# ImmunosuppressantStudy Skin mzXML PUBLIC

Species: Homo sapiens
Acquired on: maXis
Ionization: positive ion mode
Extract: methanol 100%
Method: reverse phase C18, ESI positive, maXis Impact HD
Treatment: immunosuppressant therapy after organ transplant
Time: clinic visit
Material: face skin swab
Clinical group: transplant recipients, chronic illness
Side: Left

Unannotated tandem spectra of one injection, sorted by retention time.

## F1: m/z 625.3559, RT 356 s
{"peakList": [[625.3533, 41], [623.4138, 9], [623.3704, 10], [623.0310, 47], [622.0294, 100], [541.0050, 5], [540.0045, 10], [477.9886, 15], [466.2441, 7], [465.2391, 12], [437.2499, 20], [437.2142, 10], [435.3252, 7], [409.2213, 11], [395.9624, 6], [393.9803, 5], [331.9543, 8], [325.2333, 6], [269.9344, 8], [241.1610, 11], [239.1260, 6], [125.0965, 6]]}

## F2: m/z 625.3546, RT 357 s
{"peakList": [[625.3535, 14], [623.3903, 6], [623.0289, 35], [622.0288, 100], [540.0032, 16], [477.9924, 9], [475.9945, 5], [437.2473, 6], [415.9643, 6], [413.9864, 5], [393.9784, 8], [371.9781, 5], [361.2387, 5], [354.9193, 5], [333.1440, 5], [319.2246, 5], [317.2226, 5], [211.0894, 8], [190.9736, 5], [175.0765, 5], [151.1118, 6], [123.1065, 5]]}

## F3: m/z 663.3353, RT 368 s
{"peakList": [[663.3347, 100], [544.3887, 7], [543.3845, 8], [456.3533, 10], [415.2387, 9], [413.2581, 6], [403.0446, 6], [399.2352, 8], [381.3012, 6], [379.2042, 7], [331.2128, 8], [298.1517, 6], [239.1702, 8], [237.1634, 9], [237.1143, 6], [227.1334, 8], [190.1158, 15], [189.1141, 9], [175.1502, 15], [159.1206, 8], [119.0866, 12], [91.0575, 7]]}

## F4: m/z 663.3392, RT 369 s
{"peakList": [[663.3375, 100], [544.3905, 13], [533.3599, 5], [429.2570, 5], [384.2239, 6], [381.2629, 6], [377.2220, 5], [365.2409, 5], [253.1638, 6], [247.1311, 5], [235.1043, 5], [227.1273, 9], [227.0996, 5], [213.1127, 11], [205.1215, 8], [195.0991, 6], [189.1176, 6], [172.1223, 5], [169.1249, 8], [137.0962, 5], [109.1030, 5], [107.0864, 5]]}

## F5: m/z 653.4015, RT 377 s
{"peakList": [[653.4018, 100], [651.4462, 20], [651.3946, 18], [651.3569, 16], [610.3553, 18], [609.3586, 65], [609.2711, 14], [465.2949, 12], [409.2203, 18], [399.2324, 14], [353.2329, 15], [267.1081, 15], [228.1340, 14], [227.1290, 18], [225.1263, 12], [211.0931, 14], [189.1122, 25], [184.0765, 12], [183.1365, 10], [171.1033, 10], [151.0794, 10], [123.0843, 16]]}

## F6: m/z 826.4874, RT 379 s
{"peakList": [[824.4832, 11], [822.5612, 8], [505.2934, 9], [484.3676, 9], [483.3705, 38], [315.2798, 9], [314.2784, 19], [313.2731, 40], [299.2086, 11], [293.2161, 7], [246.1415, 15], [245.1400, 100], [228.1325, 9], [227.1283, 87], [227.0701, 8], [219.1816, 11], [189.1075, 19], [179.1500, 9], [177.0920, 7], [143.0898, 9], [125.0961, 15], [93.0696, 7]]}

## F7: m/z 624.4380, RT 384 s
{"peakList": [[622.1367, 3], [622.0295, 100], [621.3538, 4], [605.4174, 3], [558.0161, 5], [545.4083, 8], [541.0097, 4], [540.0071, 15], [477.9894, 6], [475.9970, 5], [455.9819, 4], [415.9750, 5], [413.9754, 6], [393.9703, 6], [353.9565, 4], [351.9613, 5], [333.9462, 4], [309.2213, 3], [269.1549, 3], [229.1573, 4], [227.1292, 3], [123.0846, 3]]}

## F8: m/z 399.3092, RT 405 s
{"peakList": [[399.3073, 100], [397.2055, 5], [373.9600, 4], [330.0720, 4], [310.3022, 5], [309.2806, 8], [296.2983, 15], [294.2860, 4], [252.0956, 4], [226.9052, 5], [217.0846, 4], [211.0997, 7], [203.0788, 4], [185.0405, 5], [93.0716, 4]]}

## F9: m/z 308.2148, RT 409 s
{"peakList": [[245.1013, 6], [239.1080, 6], [223.1243, 4], [218.8657, 4], [209.0818, 6], [189.0237, 4], [175.0052, 4], [173.0141, 4], [172.0139, 25], [171.9507, 6], [171.0151, 100], [160.1246, 7], [156.9987, 11], [156.0199, 7], [155.0197, 54], [153.0031, 34], [149.0341, 7], [137.0087, 15], [122.0121, 5], [121.0151, 7], [118.9992, 7], [58.9838, 7]]}

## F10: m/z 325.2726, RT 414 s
{"peakList": [[186.2211, 100], [184.2005, 13], [178.0244, 14], [141.0930, 12], [135.1136, 15], [135.0829, 11], [133.0988, 16], [121.0318, 14], [119.0898, 15], [95.0878, 14]]}

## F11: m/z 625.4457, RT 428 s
{"peakList": [[625.4431, 11], [623.4139, 12], [623.0311, 53], [622.0306, 100], [621.9615, 12], [558.0172, 11], [541.0084, 15], [540.0082, 18], [476.0024, 12], [437.3430, 26], [437.2109, 12], [420.3345, 15], [419.3332, 15], [415.9720, 10], [358.2776, 9], [229.1603, 11], [203.1446, 13], [177.1321, 11], [155.1476, 12], [149.1290, 10], [109.1030, 22], [91.0551, 11]]}

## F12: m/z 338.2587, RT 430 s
{"peakList": [[338.2551, 6], [336.2533, 22], [226.1556, 4], [226.1316, 6], [225.1337, 19], [224.1277, 100], [213.1210, 4], [195.0888, 13], [194.0850, 4], [190.1598, 3], [177.0884, 4], [159.1181, 5], [155.0548, 3], [152.1054, 13], [137.0964, 4], [128.9885, 4], [125.0853, 4], [123.1175, 3], [111.0837, 3], [110.0945, 4], [95.0837, 3], [83.0477, 3]]}

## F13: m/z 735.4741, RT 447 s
{"peakList": [[735.4694, 99], [733.4578, 90], [732.4219, 64], [578.3813, 41], [548.4064, 45], [489.3469, 46], [449.2604, 53], [391.1952, 45], [379.1671, 44], [347.2217, 44], [337.1523, 49], [321.2415, 47], [286.1779, 45], [270.1078, 44], [247.2041, 40], [235.2048, 47], [227.1253, 89], [190.1159, 40], [133.0855, 100], [108.0901, 39], [102.0747, 39], [89.0619, 39]]}

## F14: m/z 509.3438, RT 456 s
{"peakList": [[509.3433, 100], [507.3534, 25], [507.3349, 16], [506.3519, 9], [461.3182, 8], [455.3708, 9], [380.1701, 8], [319.2252, 14], [273.0085, 9], [267.1229, 9], [263.2296, 9], [238.1241, 8], [217.1222, 10], [203.1038, 15], [155.1489, 9], [149.0269, 8], [133.0870, 9], [123.0843, 10], [123.0379, 8], [107.0552, 10], [105.0679, 10], [95.0841, 9]]}

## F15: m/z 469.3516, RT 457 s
{"peakList": [[466.3459, 60], [439.3572, 83], [436.2779, 62], [391.3483, 57], [370.1953, 52], [311.1680, 59], [281.2731, 55], [255.0997, 52], [252.1471, 55], [240.0455, 57], [216.1555, 52], [189.1723, 66], [163.1524, 69], [135.0932, 55], [133.0843, 52], [121.0973, 57], [114.0518, 53], [111.0793, 76], [107.0861, 100], [105.0666, 57], [100.1043, 55], [95.0865, 53]]}

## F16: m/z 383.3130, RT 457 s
{"peakList": [[383.3137, 100], [381.3320, 8], [366.3780, 8], [365.2989, 5], [338.3467, 13], [325.3211, 9], [324.3285, 9], [321.1964, 8], [315.2179, 8], [241.1146, 8], [221.0487, 8], [217.1930, 8], [191.1388, 8], [177.1644, 9], [167.0857, 8], [163.1476, 8], [157.1024, 8], [121.1018, 10], [96.0908, 9], [95.0873, 11], [91.0671, 9], [83.0513, 9]]}

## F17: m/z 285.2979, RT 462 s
{"peakList": [[285.2964, 100], [266.1101, 17], [214.2097, 19], [187.1674, 16], [166.1603, 17], [147.1390, 19], [139.1105, 15], [135.1167, 20], [121.1029, 18], [116.1074, 16], [110.1078, 16], [109.1008, 21], [108.0869, 26], [107.0870, 31], [97.0654, 16], [93.0687, 22], [91.0556, 21], [91.0396, 14], [88.0733, 27], [83.0858, 32], [83.0478, 18], [79.0517, 26]]}

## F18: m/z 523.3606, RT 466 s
{"peakList": [[523.3606, 100], [521.3546, 15], [503.3298, 15], [478.2770, 8], [474.3307, 8], [365.2314, 8], [339.2869, 13], [314.2850, 10], [231.1058, 7], [217.0843, 8], [212.1075, 7], [185.0808, 8], [179.1072, 7], [175.1397, 8], [169.1176, 8], [167.0625, 7], [165.1299, 8], [165.0971, 7], [158.1274, 7], [149.1313, 9], [141.1619, 8], [81.0687, 7]]}

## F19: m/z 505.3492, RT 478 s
{"peakList": [[505.3467, 100], [503.3474, 5], [487.3495, 4], [444.2587, 4], [277.1336, 4], [230.0411, 5], [223.1315, 9], [221.0957, 4], [211.1182, 5], [199.1555, 4], [197.1204, 5], [196.1403, 4], [185.0996, 4], [163.0735, 5], [161.1010, 5], [151.1100, 4], [149.0485, 5], [137.1331, 5], [136.1228, 5], [121.1008, 4], [112.0827, 4], [95.0394, 6]]}

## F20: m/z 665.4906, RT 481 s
{"peakList": [[665.4946, 100], [663.6439, 12], [663.4795, 26], [663.4437, 48], [662.4673, 11], [608.4560, 10], [491.3375, 10], [409.2593, 11], [409.1861, 12], [367.2170, 8], [353.2326, 18], [351.2049, 9], [310.1330, 9], [253.2015, 10], [227.1274, 11], [221.0737, 9], [211.0980, 23], [184.0748, 15], [183.1219, 9], [179.0646, 8], [145.1001, 12], [125.0942, 10]]}

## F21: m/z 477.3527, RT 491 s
{"peakList": [[477.3535, 100], [475.4203, 5], [475.3218, 12], [410.3093, 7], [373.1941, 8], [309.2007, 7], [269.0319, 8], [251.0414, 7], [221.1145, 11], [197.9298, 9], [197.1094, 9], [196.2018, 8], [191.1799, 10], [181.0580, 7], [162.1290, 7], [158.1048, 7], [147.1151, 8], [137.0679, 8], [127.0731, 9]]}

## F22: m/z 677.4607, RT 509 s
{"peakList": [[677.4600, 100], [675.4739, 21], [674.5104, 6], [551.3242, 5], [506.3688, 5], [505.3493, 14], [495.2704, 9], [492.3770, 6], [491.3656, 5], [490.3581, 6], [489.3571, 17], [467.3691, 9], [463.3399, 5], [421.2207, 12], [395.2066, 6], [383.2092, 5], [317.1723, 10], [245.1428, 5], [227.1259, 10], [213.1093, 6], [195.1009, 9], [125.0973, 8]]}

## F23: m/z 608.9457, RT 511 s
{"peakList": [[606.4370, 59], [486.3510, 29], [479.2449, 25], [388.2852, 26], [371.2402, 63], [323.1793, 45], [322.1675, 100], [311.2904, 31], [304.1588, 51], [293.2135, 37], [289.1399, 28], [275.1668, 38], [254.1184, 24], [247.1010, 27], [231.1969, 29], [230.2289, 24], [191.1114, 39], [167.0730, 36], [159.1158, 25], [147.1209, 32], [135.0879, 28], [119.0851, 31]]}

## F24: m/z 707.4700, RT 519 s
{"peakList": [[707.4760, 100], [705.4969, 26], [704.5131, 10], [661.4329, 6], [533.3789, 8], [533.3448, 6], [521.3784, 6], [520.3644, 6], [519.3631, 7], [505.3471, 12], [491.3329, 8], [451.2306, 9], [421.2558, 10], [420.2430, 6], [419.2354, 6], [233.1125, 9], [225.1096, 9], [215.1729, 6], [179.1069, 5], [147.1192, 7], [137.0565, 6], [125.0970, 7]]}

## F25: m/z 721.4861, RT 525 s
{"peakList": [[721.4869, 100], [719.4941, 14], [719.4788, 14], [718.5000, 10], [578.4057, 3], [534.3860, 4], [533.3801, 12], [506.3538, 5], [505.3479, 8], [466.2483, 4], [465.2490, 10], [463.2365, 6], [249.1105, 3], [239.1257, 11], [228.1344, 4], [227.1268, 6], [217.1439, 4], [211.0934, 4], [189.1180, 5], [181.0824, 3], [171.1413, 3], [123.1154, 3]]}

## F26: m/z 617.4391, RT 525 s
{"peakList": [[617.4408, 100], [615.5762, 4], [615.4219, 11], [614.3853, 3], [559.5010, 3], [473.3628, 3], [396.3723, 3], [363.2161, 8], [361.2015, 5], [335.2229, 3], [334.1727, 13], [333.1674, 35], [332.1653, 3], [331.1529, 5], [315.1664, 4], [263.2051, 3], [240.1077, 3], [159.1158, 4], [149.0999, 4], [135.1160, 5], [120.0894, 3], [58.0636, 3]]}

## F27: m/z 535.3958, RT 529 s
{"peakList": [[535.3962, 100], [533.3734, 5], [532.3759, 3], [364.3301, 3], [321.2000, 4], [299.3016, 6], [291.1940, 3], [283.2821, 5], [282.2775, 35], [279.1609, 5], [274.8777, 3], [254.2547, 3], [225.2491, 3], [225.1355, 3], [206.1207, 3], [195.1008, 3], [173.0692, 3], [165.0930, 3], [151.0759, 3], [123.0866, 3], [109.1049, 3], [100.0487, 4]]}

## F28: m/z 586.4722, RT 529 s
{"peakList": [[586.4725, 100], [584.8362, 4], [583.4494, 5], [565.3616, 4], [554.4719, 4], [496.8415, 4], [430.2929, 4], [412.3682, 4], [411.3590, 7], [322.2001, 4], [318.1749, 12], [317.1711, 27], [305.1693, 4], [287.2634, 4], [245.1380, 5], [227.1287, 4], [167.1089, 6], [151.1109, 6], [149.0986, 4], [137.0844, 3], [125.0927, 4], [107.0871, 4]]}

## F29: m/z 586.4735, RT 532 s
{"peakList": [[586.4736, 100], [584.3717, 10], [583.9179, 10], [524.3561, 10], [505.3304, 12], [458.3129, 11], [411.3615, 13], [319.1982, 9], [318.1760, 28], [317.1730, 74], [307.1954, 10], [305.1725, 19], [302.1818, 14], [301.1428, 21], [278.1496, 10], [233.1193, 10], [229.1846, 10], [207.1027, 16], [156.1306, 10], [124.0874, 9], [121.0647, 10], [97.0644, 10]]}

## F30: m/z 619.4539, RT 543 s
{"peakList": [[619.4537, 100], [617.4434, 26], [558.0195, 8], [540.0106, 10], [477.9767, 12], [451.3427, 10], [433.3426, 12], [413.3778, 8], [411.3590, 25], [395.3626, 9], [363.2166, 9], [362.2395, 11], [361.2450, 8], [345.1957, 13], [333.2072, 8], [331.1818, 10], [319.1869, 9], [279.1202, 8], [263.1636, 27], [211.0938, 20], [209.0819, 7], [147.1152, 8]]}

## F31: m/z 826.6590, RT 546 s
{"peakList": [[826.6592, 15], [823.6094, 6], [823.5584, 6], [545.4134, 5], [520.4070, 5], [313.1779, 4], [299.2584, 7], [295.2981, 5], [277.1874, 4], [275.1653, 5], [270.2495, 4], [269.2480, 17], [263.1558, 4], [256.2374, 14], [255.2320, 100], [241.2195, 5], [229.2137, 4], [227.2016, 4], [217.1169, 4], [177.1126, 7], [151.1086, 4], [123.0382, 5]]}

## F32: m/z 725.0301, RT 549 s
{"peakList": [[722.5136, 31], [721.5154, 41], [545.3618, 20], [470.3015, 20], [469.2939, 29], [445.3131, 27], [443.2461, 20], [429.2859, 22], [427.3023, 28], [349.2589, 26], [294.1402, 29], [251.0929, 19], [233.1728, 31], [231.1927, 21], [227.1378, 21], [175.1337, 27], [174.1564, 47], [173.1543, 100], [161.0991, 25], [117.0921, 60], [115.1101, 54], [111.0839, 19]]}

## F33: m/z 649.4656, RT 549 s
{"peakList": [[649.4662, 100], [647.4823, 90], [646.4783, 65], [538.3464, 7], [537.3330, 12], [505.3507, 9], [394.2261, 11], [393.2225, 13], [364.2165, 8], [363.2152, 30], [362.2053, 10], [335.1810, 19], [334.1756, 14], [334.1340, 7], [333.1665, 26], [319.1873, 9], [249.1194, 8], [239.2343, 11], [211.0944, 19], [207.1574, 8], [127.1134, 12], [125.0923, 10]]}

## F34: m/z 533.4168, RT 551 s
{"peakList": [[533.4175, 100], [531.4690, 6], [531.3910, 8], [531.2552, 7], [474.3927, 5], [472.2039, 6], [449.2854, 6], [373.2445, 7], [362.2502, 6], [287.1521, 6], [277.1462, 6], [265.1333, 6], [263.1577, 10], [246.1532, 7], [195.9762, 8], [192.1064, 7], [179.0688, 9], [163.1145, 6], [159.1157, 7], [155.0673, 8], [101.0572, 6], [95.0500, 6]]}

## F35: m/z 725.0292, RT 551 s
{"peakList": [[722.5137, 37], [721.5240, 30], [505.3362, 26], [487.3196, 32], [469.2964, 33], [443.2412, 31], [431.2856, 31], [430.2844, 28], [424.2707, 26], [413.1909, 31], [323.1553, 26], [289.2333, 27], [262.2549, 57], [249.1532, 30], [231.1976, 27], [223.1276, 26], [175.1318, 26], [174.1561, 39], [173.1525, 100], [153.0911, 26], [115.1105, 43], [101.0680, 39]]}

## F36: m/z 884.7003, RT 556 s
{"peakList": [[884.7026, 29], [882.6022, 6], [881.6019, 16], [880.7668, 8], [544.3439, 7], [538.4022, 6], [402.2293, 8], [284.2666, 22], [283.2625, 100], [277.1438, 7], [270.2505, 8], [269.2488, 72], [265.2433, 6], [256.2347, 14], [255.2305, 98], [241.2167, 7], [224.1454, 7], [197.1251, 6], [187.1488, 7], [171.1744, 6], [163.0762, 8], [133.0835, 11]]}

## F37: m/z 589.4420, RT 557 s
{"peakList": [[589.4418, 100], [587.5508, 4], [587.4287, 6], [452.2234, 2], [395.3658, 4], [390.9351, 2], [348.2256, 3], [347.2187, 4], [333.2079, 3], [305.1736, 3], [284.2671, 2], [283.2683, 2], [279.1577, 4], [278.1483, 3], [277.1413, 4], [275.1236, 3], [274.1409, 2], [249.1111, 3], [153.0858, 2], [133.0641, 2], [107.0795, 2], [96.0908, 2]]}

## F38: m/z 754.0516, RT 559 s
{"peakList": [[751.5485, 47], [717.5292, 28], [711.3779, 44], [503.3542, 40], [485.3345, 28], [427.3049, 28], [411.3503, 46], [371.2293, 39], [313.3108, 43], [311.2197, 27], [272.1981, 28], [269.2519, 83], [255.2316, 64], [255.1572, 29], [233.1710, 28], [231.1952, 47], [227.2018, 48], [179.1091, 36], [173.1544, 100], [133.0910, 32], [117.0899, 57], [115.1097, 51]]}

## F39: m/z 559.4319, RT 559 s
{"peakList": [[559.4324, 27], [557.4929, 6], [557.4256, 7], [556.4196, 7], [501.4686, 8], [430.3713, 5], [291.1920, 9], [284.2773, 6], [273.1964, 7], [273.1459, 9], [263.1634, 6], [258.1563, 5], [234.1187, 18], [234.0850, 6], [233.1150, 100], [217.1460, 5], [186.1635, 7], [175.1125, 6], [164.0773, 5], [135.1143, 6], [123.0778, 9], [97.0752, 5]]}

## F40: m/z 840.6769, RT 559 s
{"peakList": [[840.6699, 16], [837.5732, 8], [822.9036, 7], [323.1624, 8], [307.1488, 7], [293.1700, 7], [284.2652, 28], [283.2639, 100], [281.1522, 6], [270.2531, 13], [269.2471, 49], [256.2373, 12], [255.2312, 85], [237.1482, 7], [237.1114, 7], [227.1948, 8], [221.1431, 7], [215.2018, 7], [177.1154, 11], [135.1146, 7], [133.1033, 7], [133.0833, 8]]}

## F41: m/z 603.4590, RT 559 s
{"peakList": [[603.4586, 19], [601.4398, 10], [445.3719, 2], [349.2263, 6], [348.2200, 23], [348.1742, 4], [347.2198, 100], [347.1532, 2], [345.2260, 3], [323.2541, 2], [320.1933, 2], [319.1884, 6], [317.1731, 7], [316.1599, 3], [315.1573, 6], [291.1568, 2], [255.2297, 7], [182.1238, 2], [154.0547, 2], [125.0564, 4], [123.0403, 2], [109.0696, 2]]}

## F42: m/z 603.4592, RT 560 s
{"peakList": [[603.4557, 19], [601.4539, 10], [349.2216, 4], [348.2217, 22], [347.2192, 100], [321.1973, 4], [320.1890, 5], [319.1898, 27], [317.1712, 10], [316.7366, 3], [311.2565, 4], [307.2652, 5], [293.1696, 4], [277.1432, 5], [269.2491, 4], [259.1671, 4], [255.2344, 19], [254.9285, 3], [227.2001, 9], [222.1516, 4], [191.1031, 4], [181.1175, 3]]}

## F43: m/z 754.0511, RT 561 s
{"peakList": [[752.4258, 15], [751.5515, 29], [711.3849, 15], [471.3233, 21], [469.2893, 15], [445.3142, 16], [284.2673, 15], [283.2638, 48], [270.2545, 46], [269.2485, 100], [269.1401, 12], [255.2308, 43], [252.1918, 15], [233.1787, 17], [231.1961, 19], [227.2013, 12], [197.2320, 15], [175.1333, 22], [173.1546, 52], [167.1074, 13], [117.0892, 28], [115.1115, 29]]}

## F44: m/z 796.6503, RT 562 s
{"peakList": [[796.6429, 16], [794.5557, 5], [794.4970, 5], [793.5748, 6], [793.5094, 5], [513.3136, 5], [501.2828, 5], [415.2498, 5], [327.3012, 5], [284.2657, 21], [283.2628, 100], [270.2520, 11], [269.2476, 44], [256.2393, 7], [255.2317, 69], [239.2369, 5], [231.0273, 5], [223.1342, 5], [167.1071, 6], [133.0856, 10], [107.0854, 4], [101.0717, 4]]}

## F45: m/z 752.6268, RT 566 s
{"peakList": [[750.5495, 17], [749.5505, 22], [471.3114, 11], [471.2829, 14], [470.3043, 14], [411.3647, 18], [406.2446, 9], [367.2182, 10], [327.1992, 9], [307.1849, 11], [297.1749, 9], [295.1537, 11], [284.2675, 14], [283.2631, 100], [270.2538, 11], [269.2479, 30], [269.2192, 9], [255.2336, 28], [227.2032, 11], [219.1393, 10], [203.0905, 9], [68.8859, 22]]}

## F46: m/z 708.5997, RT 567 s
{"peakList": [[708.5993, 9], [706.5302, 17], [705.5278, 19], [704.4843, 4], [429.2627, 4], [411.2095, 4], [379.2576, 4], [323.2196, 4], [284.2662, 9], [283.2622, 43], [270.2516, 6], [269.2472, 39], [257.2410, 5], [256.2335, 20], [255.2316, 100], [243.2396, 4], [241.2154, 5], [239.1511, 5], [229.1181, 4], [145.1011, 5], [133.0872, 5], [124.0851, 5]]}

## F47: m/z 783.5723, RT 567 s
{"peakList": [[781.5729, 100], [780.5549, 38], [561.3613, 38], [501.2834, 70], [487.3191, 36], [444.2765, 44], [429.2868, 50], [409.2541, 50], [369.2626, 42], [319.2043, 46], [311.2830, 54], [307.1906, 37], [282.2481, 62], [231.1908, 43], [199.1474, 40], [191.1485, 46], [173.1529, 51], [155.1069, 47], [133.1019, 50], [124.0864, 50], [117.0908, 38], [115.1109, 63]]}

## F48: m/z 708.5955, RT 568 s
{"peakList": [[706.5267, 18], [705.5273, 17], [413.2632, 7], [361.2383, 6], [359.2179, 8], [284.2658, 21], [283.2631, 100], [279.1592, 7], [271.2532, 8], [270.2491, 11], [269.2475, 40], [255.2315, 46], [241.2133, 6], [239.1596, 6], [227.2041, 6], [203.1408, 9], [199.1725, 7], [193.1177, 7], [151.0758, 7], [133.0857, 9], [101.0703, 16], [97.0612, 6]]}

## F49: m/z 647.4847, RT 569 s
{"peakList": [[647.4824, 100], [645.4796, 40], [644.4788, 7], [569.3663, 7], [364.2147, 10], [363.2105, 31], [362.2410, 9], [362.1967, 7], [361.2338, 60], [349.1952, 8], [332.2137, 8], [319.1813, 8], [317.1649, 12], [263.1610, 9], [237.1060, 8], [225.0696, 9], [211.1340, 6], [211.1022, 7], [117.0902, 9], [103.0123, 7], [97.0673, 9], [87.0431, 12]]}

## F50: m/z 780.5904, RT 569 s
{"peakList": [[778.6365, 25], [778.5726, 19], [778.5526, 25], [777.5745, 39], [777.5548, 29], [734.5210, 13], [372.2390, 16], [309.2783, 38], [307.1859, 16], [295.2621, 15], [282.2510, 37], [281.2487, 100], [251.1667, 14], [241.1576, 13], [233.1726, 15], [231.1969, 23], [219.2148, 17], [183.1060, 20], [175.1341, 16], [173.1526, 54], [153.0904, 16], [115.1125, 47]]}

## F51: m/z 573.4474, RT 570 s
{"peakList": [[573.4489, 38], [571.5005, 5], [375.8224, 4], [325.1700, 4], [291.1905, 17], [290.1839, 4], [289.1775, 10], [287.1585, 4], [283.2602, 6], [263.1615, 13], [261.1459, 15], [251.1286, 7], [235.1215, 5], [234.1180, 15], [233.1136, 100], [227.2016, 8], [220.1671, 4], [197.0842, 4], [194.1236, 4], [181.0834, 4], [163.1449, 4], [146.1093, 4]]}

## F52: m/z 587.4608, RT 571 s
{"peakList": [[587.4624, 26], [585.4456, 8], [475.3144, 7], [474.3109, 14], [418.2522, 6], [362.1876, 6], [333.2019, 7], [329.2154, 5], [301.1679, 6], [281.2482, 15], [277.1680, 5], [276.1673, 10], [275.1624, 100], [261.1476, 18], [256.2143, 5], [253.2158, 5], [193.1185, 10], [123.0804, 5], [121.1023, 8], [119.0874, 7], [105.0700, 5], [101.0570, 6]]}

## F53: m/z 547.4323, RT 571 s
{"peakList": [[547.4308, 19], [265.1673, 2], [264.1652, 21], [263.1614, 100], [217.1205, 2], [151.1126, 1], [107.0857, 1], [101.0583, 1]]}

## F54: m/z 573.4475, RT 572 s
{"peakList": [[573.4462, 35], [571.4376, 3], [297.2716, 3], [292.2001, 4], [291.1917, 16], [289.1760, 5], [264.1655, 9], [263.1615, 27], [261.1438, 9], [251.1221, 5], [249.1298, 2], [234.1186, 14], [233.1147, 100], [231.1039, 2], [226.0414, 2], [211.0933, 3], [209.1563, 2], [193.1204, 5], [179.1072, 3], [159.1179, 3], [147.1170, 4], [123.0422, 3]]}

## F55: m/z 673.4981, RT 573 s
{"peakList": [[673.5009, 100], [671.4850, 33], [670.5165, 8], [670.4469, 8], [431.2857, 8], [390.2366, 7], [389.2319, 27], [387.2427, 7], [386.2357, 7], [385.2386, 12], [361.2365, 22], [361.1913, 14], [360.2197, 10], [359.2192, 7], [345.2006, 19], [334.1752, 7], [333.1693, 27], [255.2328, 7], [223.0931, 8], [191.1110, 7], [167.1045, 9], [117.0900, 8]]}

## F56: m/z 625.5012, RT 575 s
{"peakList": [[625.5015, 100], [623.4858, 5], [623.0356, 4], [622.0266, 8], [513.3929, 3], [472.3863, 5], [471.3828, 17], [347.2175, 17], [317.1689, 3], [316.6867, 3], [297.2836, 3], [284.2621, 3], [241.2165, 3], [210.9172, 3], [159.1147, 3], [151.1144, 6], [135.1120, 3], [135.0818, 3], [133.0999, 4], [125.0652, 3], [121.0645, 3], [105.0713, 3]]}

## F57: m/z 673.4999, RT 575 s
{"peakList": [[673.5016, 100], [671.4955, 10], [670.4381, 4], [669.5130, 4], [613.4760, 4], [415.2362, 5], [389.2296, 18], [388.2127, 4], [387.2094, 4], [363.2113, 9], [361.2362, 10], [361.1999, 10], [360.2212, 4], [347.2176, 4], [343.1889, 5], [335.1766, 8], [334.1713, 7], [333.1700, 27], [319.2328, 5], [228.2056, 4], [217.1048, 5], [213.1122, 4]]}

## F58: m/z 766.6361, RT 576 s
{"peakList": [[766.6408, 17], [764.5778, 9], [763.5660, 15], [763.5029, 5], [513.3106, 6], [485.2839, 11], [447.3488, 5], [297.2799, 7], [285.2667, 6], [284.2682, 27], [283.2631, 100], [270.2517, 10], [269.2474, 44], [265.1362, 5], [256.2357, 10], [255.2315, 54], [227.1993, 9], [193.1230, 5], [177.1110, 5], [167.1067, 6], [107.0819, 5], [101.0703, 4]]}

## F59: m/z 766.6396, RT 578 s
{"peakList": [[766.6469, 14], [764.5731, 5], [764.1796, 6], [763.5424, 6], [485.2868, 16], [445.2906, 13], [409.2623, 5], [307.1902, 5], [297.2793, 8], [284.2658, 20], [283.2634, 100], [270.2506, 11], [269.2461, 23], [255.2339, 13], [227.2036, 8], [223.1319, 6], [187.1109, 5], [179.1050, 8], [177.1112, 5], [109.0666, 5], [107.0841, 5], [101.0711, 6]]}

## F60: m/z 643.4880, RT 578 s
{"peakList": [[643.4884, 35], [641.5131, 8], [640.9348, 9], [583.5022, 7], [573.4608, 8], [363.2127, 9], [361.2365, 13], [361.1989, 6], [359.2187, 9], [347.2216, 13], [345.2000, 8], [333.2003, 12], [331.1863, 7], [318.1730, 24], [317.1733, 100], [309.2785, 9], [295.2468, 9], [282.2492, 6], [281.2493, 13], [278.1809, 6], [233.0781, 8], [133.1000, 7]]}

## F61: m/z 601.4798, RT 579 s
{"peakList": [[601.4794, 42], [563.3845, 2], [349.2234, 3], [348.2211, 9], [347.2189, 38], [345.2076, 5], [283.2679, 2], [275.1594, 3], [263.1574, 5], [262.1484, 14], [261.1920, 2], [261.1464, 100], [237.1054, 3], [220.1024, 3], [196.0627, 2], [181.0839, 2], [179.1083, 3], [163.1121, 4], [151.0785, 3], [147.0450, 2], [145.1112, 3], [107.0890, 3]]}

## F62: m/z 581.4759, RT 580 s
{"peakList": [[581.4742, 100], [563.3986, 3], [519.3884, 4], [423.1968, 3], [324.2985, 3], [322.1717, 3], [301.1779, 4], [293.1392, 3], [283.2644, 3], [245.1514, 3], [224.1358, 4], [207.1715, 3], [177.0922, 5], [175.1099, 3], [169.0479, 3], [153.0554, 3], [151.1142, 3], [145.1026, 3], [127.0756, 3], [121.1019, 3], [99.0407, 3], [87.0456, 3]]}

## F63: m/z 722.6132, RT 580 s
{"peakList": [[722.6101, 10], [720.5450, 3], [719.5417, 9], [441.2553, 3], [297.2783, 6], [293.1733, 4], [285.2769, 3], [284.2654, 24], [283.2634, 100], [270.2509, 13], [269.2474, 41], [269.2079, 3], [257.2371, 3], [256.2357, 15], [255.2318, 57], [233.1651, 3], [229.2182, 3], [227.2009, 10], [221.1525, 3], [177.0919, 3], [163.1121, 3], [141.0923, 3]]}
